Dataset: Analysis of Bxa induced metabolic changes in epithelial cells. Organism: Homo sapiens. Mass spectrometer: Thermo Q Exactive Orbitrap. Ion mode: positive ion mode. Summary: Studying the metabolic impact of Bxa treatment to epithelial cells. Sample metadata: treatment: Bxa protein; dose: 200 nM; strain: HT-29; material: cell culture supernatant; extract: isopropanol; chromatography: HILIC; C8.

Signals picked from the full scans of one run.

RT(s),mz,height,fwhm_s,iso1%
464,646.289,1.0e5,3,31
464,588.902,7.4e4,3,-
464,608.312,3.6e4,3,42
464,651.824,2.9e4,4,-
464,415.914,1.7e5,4,8
464,436.953,1.6e5,3,9
464,520.915,7.1e4,3,15
464,630.315,4.4e4,4,36
464,672.864,3.7e4,3,-
464,604.876,3.7e4,2,-
464,590.900,2.7e4,3,-
465,504.941,1.5e5,3,11
465,488.967,1.2e5,3,12
465,572.928,7.0e4,3,11
465,577.994,6.1e4,3,15
465,719.342,5.7e4,3,31
465,510.006,4.8e4,2,-
465,656.890,4.3e4,3,-
465,199.973,2.5e4,3,-
465,729.942,2.3e4,3,-
465,151.951,2.3e4,4,-
465,593.968,2.2e4,2,-
465,494.032,9.6e4,3,16
465,703.368,3.1e4,3,30
465,640.916,2.9e4,3,-
465,661.955,2.7e4,2,-
465,546.354,8.2e4,4,-
465,399.940,6.8e4,5,-
465,483.902,6.2e4,6,-
465,562.020,5.9e4,3,18
465,556.954,4.1e4,4,-
465,645.981,3.4e4,3,-
465,618.258,2.4e4,3,29
466,247.991,1.1e5,5,5
466,325.089,3.2e4,5,-
466,584.312,3.2e4,3,36
466,630.007,2.5e4,3,-
466,467.928,2.4e4,4,-
466,635.072,2.4e4,3,-
466,478.058,7.5e4,3,15
466,472.993,6.2e4,4,-
466,582.296,4.7e4,3,35
466,315.979,1.8e5,4,6
466,389.031,1.1e5,4,9
466,644.273,6.0e4,3,26
466,305.070,5.2e4,4,-
466,462.084,3.9e4,4,-
466,546.046,3.5e4,3,-
466,372.970,3.3e4,3,-
466,457.019,2.3e4,3,-
466,232.017,2.1e4,9,-
466,383.966,2.1e4,5,-
467,338.976,8.4e4,3,9
467,333.911,6.9e4,3,-
467,406.964,6.6e4,3,-
467,717.326,4.3e4,3,36
467,474.951,4.1e4,3,-
467,265.923,3.8e4,3,-
467,480.017,2.9e4,3,-
467,490.925,2.7e4,2,-
467,401.898,2.6e4,4,-
467,394.952,2.0e4,4,-
467,417.872,2.0e4,2,-
467,628.299,6.5e4,3,31
467,356.996,5.5e4,5,-
467,701.352,5.4e4,3,36
467,458.977,3.2e4,4,-
467,548.004,2.4e4,3,-
467,685.378,2.0e4,3,43
467,323.002,1.9e5,3,8
467,544.338,1.8e5,3,31
467,390.990,9.9e4,3,9
467,464.043,4.4e4,3,-
468,307.028,1.8e5,4,8
468,317.937,1.3e5,4,7
468,548.312,1.1e5,4,29
468,335.014,1.1e5,4,9
468,291.054,7.5e4,4,-
468,448.069,4.0e4,3,-
468,385.924,2.8e4,6,-
468,392.948,2.4e4,3,-
468,532.030,2.2e4,3,-
468,443.003,2.1e4,4,-
468,444.961,2.1e4,3,-
468,284.126,2.0e4,5,-
468,308.986,9.9e4,3,-
468,510.356,7.7e4,3,32
468,375.016,7.5e4,4,14
468,249.949,6.4e4,4,-
468,376.974,4.9e4,3,-
468,450.027,3.2e4,3,-
468,324.960,3.2e4,3,-
468,212.842,3.2e4,4,-
468,434.053,2.8e4,3,-
468,378.978,2.0e4,6,-
468,176.092,2.1e5,4,8
468,232.058,1.5e5,3,8
468,319.040,1.3e5,6,10
468,196.868,8.9e4,3,-
468,277.038,5.8e4,3,-
